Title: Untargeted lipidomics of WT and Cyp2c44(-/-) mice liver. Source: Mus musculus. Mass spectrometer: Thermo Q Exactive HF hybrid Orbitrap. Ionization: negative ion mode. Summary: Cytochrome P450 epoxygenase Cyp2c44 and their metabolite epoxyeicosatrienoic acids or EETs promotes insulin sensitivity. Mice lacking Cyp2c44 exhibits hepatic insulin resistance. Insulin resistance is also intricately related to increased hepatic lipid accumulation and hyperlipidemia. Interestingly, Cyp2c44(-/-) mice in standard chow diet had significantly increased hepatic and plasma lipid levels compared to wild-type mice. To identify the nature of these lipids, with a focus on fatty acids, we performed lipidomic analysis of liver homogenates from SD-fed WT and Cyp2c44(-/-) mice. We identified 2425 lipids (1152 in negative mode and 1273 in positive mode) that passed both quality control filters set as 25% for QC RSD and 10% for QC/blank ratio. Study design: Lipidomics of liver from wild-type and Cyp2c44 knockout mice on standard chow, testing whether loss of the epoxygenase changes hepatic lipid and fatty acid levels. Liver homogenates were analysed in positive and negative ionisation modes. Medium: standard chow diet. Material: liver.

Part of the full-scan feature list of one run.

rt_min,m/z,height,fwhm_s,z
7.99,212.144,2.9e5,4,-
7.99,212.388,2.5e5,4,-
7.99,854.718,1.9e5,7,-
7.99,212.395,1.5e5,7,-
8.01,869.521,6.8e5,6,1
8.01,647.452,6.6e5,4,1
8.01,740.523,2.5e5,7,-
8.01,631.437,1.8e5,6,-
8.03,575.432,2.9e5,4,-
8.03,1599.060,2.9e5,11,-
8.03,581.551,2.1e5,7,1
8.05,942.549,1.0e6,6,1
8.05,218.641,8.1e5,5,-
8.05,864.535,7.8e5,5,1
8.05,218.648,5.3e5,5,-
8.05,218.892,4.2e5,5,-
8.05,870.586,2.9e5,6,-
8.05,611.468,2.9e5,6,-
8.05,218.899,2.8e5,5,-
8.05,875.485,2.5e5,6,-
8.07,652.456,1.5e6,4,1
8.07,1590.055,1.3e6,4,1
8.07,591.536,4.3e5,8,1
8.07,828.578,3.2e5,5,-
8.07,713.450,2.4e5,4,-
8.07,679.516,2.0e5,8,-
8.07,768.493,2.0e5,7,-
8.07,649.611,1.4e5,11,-
8.07,653.500,1.2e5,7,-
8.08,499.380,7.7e5,7,1
8.08,812.549,7.6e5,8,1
8.08,697.454,6.7e5,6,1
8.08,1564.039,5.2e5,5,1
8.08,707.619,1.4e5,17,-
8.08,559.472,1.2e5,10,-
8.08,725.500,1.2e5,7,-
8.08,603.536,1.1e5,9,-
8.10,794.505,1.4e6,7,-
8.10,551.505,1.3e6,5,1
8.10,635.562,1.2e6,7,1
8.10,1540.040,1.1e6,6,1
8.10,797.536,9.1e5,6,-
8.10,1586.045,8.4e5,3,1
8.10,523.510,7.6e5,5,1
8.10,605.551,5.6e5,12,1
8.10,845.517,5.0e5,5,-
8.10,828.480,4.9e5,8,1
8.10,621.437,3.6e5,6,-
8.10,727.466,3.2e5,5,-
8.10,593.515,3.2e5,8,1
8.10,591.467,2.9e5,6,-
8.10,293.213,2.2e5,9,-
8.10,647.598,2.0e5,11,1
8.10,749.630,1.7e5,9,-
8.10,711.476,1.5e5,12,-
8.10,733.636,1.3e5,6,-
8.10,665.607,1.3e5,9,-
8.10,675.593,1.3e5,12,1
8.10,705.640,1.2e5,15,-
8.10,681.602,1.2e5,15,-
8.10,807.672,1.1e5,19,-
8.10,703.625,1.1e5,10,-
8.12,830.535,8.6e5,7,1
8.12,1595.014,8.6e5,6,1
8.12,201.626,6.9e5,5,-
8.12,343.228,5.4e5,6,1
8.12,201.632,4.0e5,5,-
8.12,721.635,3.6e5,7,1
8.12,808.544,2.9e5,8,-
8.12,593.551,1.6e5,11,-
8.12,777.662,1.2e5,12,-
8.12,705.604,1.2e5,25,1
8.14,1592.071,1.5e6,5,1
8.14,607.567,9.4e5,6,1
8.14,1574.024,7.8e5,6,-
8.14,212.641,5.2e5,4,-
8.14,782.537,4.4e5,5,1
8.14,918.547,4.2e5,6,1
8.14,840.530,3.9e5,4,-
8.14,212.648,3.4e5,4,-
8.14,617.551,3.4e5,6,-
8.14,1579.058,3.4e5,5,-
8.14,614.481,2.8e5,6,-
8.14,212.892,2.5e5,4,-
8.14,834.565,2.4e5,7,-
8.14,871.530,1.2e5,10,-
8.16,1542.054,8.4e5,8,1
8.16,425.401,5.8e5,10,1
8.16,337.312,5.0e5,4,-
8.16,630.477,4.2e5,9,1
8.16,747.498,4.0e5,4,-
8.16,926.592,2.6e5,7,1
8.16,896.541,1.4e5,10,-
8.16,383.317,1.1e5,4,-
8.18,1580.092,1.2e6,3,1
8.18,823.552,1.1e6,5,-
8.18,1556.091,6.3e5,3,-
8.18,311.296,4.8e5,6,-
8.18,765.524,3.7e5,8,-
8.18,200.137,3.0e5,7,-
